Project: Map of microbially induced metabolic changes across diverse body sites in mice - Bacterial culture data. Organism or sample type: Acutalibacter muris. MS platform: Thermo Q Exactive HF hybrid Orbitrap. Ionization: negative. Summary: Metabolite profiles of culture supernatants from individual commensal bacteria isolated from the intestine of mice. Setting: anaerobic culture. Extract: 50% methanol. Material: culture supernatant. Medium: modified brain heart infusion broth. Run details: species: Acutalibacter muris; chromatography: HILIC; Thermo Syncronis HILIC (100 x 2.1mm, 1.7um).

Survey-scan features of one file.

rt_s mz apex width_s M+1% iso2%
402 174.860 1.4e4 6 - -
402 396.004 1.2e4 4 - -
402 509.923 1.2e4 8 - -
402 524.595 1.2e4 8 - -
403 442.675 9.8e4 8 - -
403 80.975 9.3e4 9 - -
403 378.033 8.9e4 12 16 65
403 388.710 7.5e4 9 - -
403 404.684 7.2e4 9 - -
403 120.927 6.8e4 17 - -
403 162.877 6.8e4 8 - -
403 358.706 6.7e4 8 - -
403 418.661 6.1e4 7 - -
403 504.627 5.2e4 8 - -
403 221.902 3.5e4 10 - -
403 594.534 3.4e4 8 - -
403 536.575 3.3e4 7 - -
403 420.658 3.3e4 8 - -
403 414.667 3.1e4 7 - -
403 464.640 3.0e4 8 - -
403 506.624 2.9e4 10 - -
403 406.681 2.8e4 8 - -
403 636.518 2.5e4 4 - -
403 448.666 2.4e4 10 - -
403 138.859 2.2e4 8 - -
403 240.792 2.1e4 7 - -
403 650.495 1.7e4 4 - -
403 290.765 1.7e4 9 - -
403 286.139 1.7e4 12 - -
403 238.841 1.6e4 14 - -
403 572.568 1.4e4 6 - -
403 120.928 1.4e4 17 - -
403 426.693 1.3e4 4 - -
404 502.630 7.2e4 10 - -
404 217.029 7.0e4 8 - -
404 162.877 6.4e4 7 - -
404 112.897 5.5e4 8 - -
404 352.761 4.7e4 13 - -
404 456.652 3.5e4 8 - -
404 580.557 2.8e4 10 - -
404 354.758 2.8e4 13 - -
404 470.674 2.1e4 12 - -
404 493.950 2.1e4 11 - -
404 248.032 2.1e4 6 - -
404 348.723 2.0e4 9 - -
404 634.521 1.9e4 9 - -
404 408.722 1.9e4 10 - -
404 451.965 1.6e4 8 - -
404 223.899 1.5e4 10 - -
404 394.006 1.5e4 7 - -
404 382.027 1.2e4 12 - -
404 328.113 1.2e4 2 - -
404 513.818 1.1e4 4 - -
404 569.879 1.1e4 5 - -
404 222.029 1.2e5 5 13 27
404 499.202 1.1e5 4 28 -
404 92.911 1.1e5 5 - -
404 429.197 3.1e4 4 - -
404 290.016 2.8e4 5 - -
404 200.047 2.7e4 4 - -
404 521.184 2.3e4 3 - -
404 514.610 2.2e4 7 - -
404 497.944 2.0e4 8 - -
404 279.987 1.8e4 4 - -
404 310.000 1.5e4 6 - -
404 455.860 1.3e4 3 - -
404 632.524 1.3e4 7 - -
404 472.671 1.2e4 12 - -
404 358.003 1.2e4 9 - -
405 289.943 5.5e4 6 - -
405 236.844 5.4e4 14 - -
405 300.045 5.0e4 5 - -
405 394.745 4.3e4 10 - -
405 291.940 4.2e4 6 - -
405 324.912 3.2e4 4 - -
405 215.867 3.1e4 6 - -
405 410.719 3.0e4 13 - -
405 299.972 3.0e4 5 - -
405 350.763 2.9e4 12 - -
405 326.909 2.8e4 5 - -
405 204.042 2.7e4 6 - -
405 454.701 2.7e4 11 - -
405 217.864 2.4e4 7 - -
405 465.173 2.0e4 3 - -
405 159.844 1.6e4 7 - -
405 439.985 1.6e4 10 - -
405 419.155 1.5e4 2 - -
405 302.150 1.4e4 5 - -
405 275.087 1.3e4 3 - -
405 368.032 1.3e4 19 - -
405 281.985 1.2e4 3 - -
405 347.975 1.2e4 4 - -
405 398.739 1.1e4 9 - -
406 296.799 4.6e4 14 - -
406 183.847 3.4e4 5 - -
406 147.044 2.2e4 5 - -
406 468.677 1.7e4 11 - -
407 185.844 3.0e4 5 - -
407 452.704 2.9e4 10 - -
407 341.145 1.9e4 6 - -
407 92.934 1.5e4 7 - -
407 164.796 1.2e4 4 - -
407 300.119 6.5e4 4 - -
407 336.095 2.1e4 4 - -
408 222.867 6.8e4 15 - -
408 237.100 4.0e4 4 - -
408 102.937 2.7e4 17 - -
408 556.312 2.5e4 13 - -
408 633.323 2.3e4 11 - -
408 489.270 2.1e4 8 - -
408 92.935 1.7e4 9 - -
408 239.097 1.7e4 4 - -
408 525.246 1.3e4 5 - -
408 280.825 1.1e5 11 - -
408 315.035 8.4e4 5 - -
408 336.787 8.3e4 14 - -
408 302.834 6.4e4 11 - -
408 334.790 5.6e4 13 - -
408 338.784 5.0e4 14 - -
408 366.178 4.2e4 4 - -
408 362.789 2.9e4 8 - -
408 396.742 2.6e4 13 - -
408 412.716 2.3e4 14 - -
408 290.927 2.1e4 3 - -
408 392.748 2.0e4 9 - -
408 406.771 1.9e4 6 - -
408 394.975 1.6e4 4 - -
408 271.084 1.3e4 3 - -
408 450.706 1.2e4 9 - -
408 317.040 1.2e4 3 - -
408 456.698 1.1e4 9 - -
409 235.108 6.6e4 5 - -
409 330.202 6.5e4 6 20 -
409 453.192 3.9e4 4 - -
409 337.017 3.5e4 6 - -
409 282.822 2.3e4 11 - -
409 317.032 2.1e4 5 - -
409 306.828 2.1e4 9 - -
409 292.924 1.8e4 3 - -
409 340.781 1.8e4 10 - -
409 462.732 1.4e4 9 - -
409 418.751 1.3e4 7 - -
409 422.745 1.3e4 6 - -
409 357.213 1.2e4 3 - -
409 368.175 1.2e4 3 - -
409 480.703 1.1e4 6 - -
410 346.815 5.9e4 8 - -
410 404.774 3.3e4 7 - -
410 478.706 1.5e4 6 - -
410 455.189 1.5e4 3 - -
410 402.777 1.5e4 8 - -
410 320.805 1.3e4 6 - -
410 318.808 1.1e4 11 - -
410 475.174 1.1e4 4 - -
410 162.912 9.9e4 16 - -
410 128.877 8.9e4 8 - -
410 257.956 7.8e4 3 - -
410 441.186 7.3e4 5 25 31
410 417.216 7.3e4 6 26 -
410 304.831 7.2e4 8 - -
410 290.854 6.3e4 9 - -
410 419.205 5.9e4 4 16 29
410 344.818 4.4e4 8 - -
410 246.873 4.0e4 10 - -
410 414.803 3.1e4 8 - -
410 348.812 2.6e4 8 - -
410 279.058 2.4e4 6 - -
410 501.142 1.7e4 4 - -
410 174.864 1.7e4 15 - -
410 328.837 1.6e4 8 - -
410 208.934 1.3e4 3 - -
410 472.761 1.3e4 7 - -
410 329.126 1.2e4 3 - -
410 322.152 1.2e4 5 - -
410 339.014 1.2e4 4 - -
410 374.815 1.2e4 7 - -
410 168.875 1.1e4 8 - -
411 188.045 9.5e4 4 - -
411 265.987 9.4e4 7 - -
411 267.984 3.2e4 7 - -
411 190.042 3.1e4 4 - -
411 232.896 3.1e4 11 - -
411 325.064 2.5e4 8 - -
411 499.145 1.9e4 5 - -
411 430.776 1.8e4 7 - -
411 420.748 1.8e4 7 - -
411 164.909 1.7e4 12 - -
411 509.173 1.6e4 4 - -
411 416.800 1.5e4 8 - -
411 364.786 1.5e4 9 - -
411 488.735 1.4e4 6 - -
411 432.773 1.2e4 6 - -
411 141.967 1.2e4 10 - -
412 312.863 8.7e4 7 - -
412 364.197 7.3e4 3 - -
412 451.215 6.9e4 5 20 -
412 293.149 6.5e4 6 19 -
412 356.844 5.9e4 8 - -
412 244.876 5.7e4 10 - -
412 234.107 5.3e4 4 - -
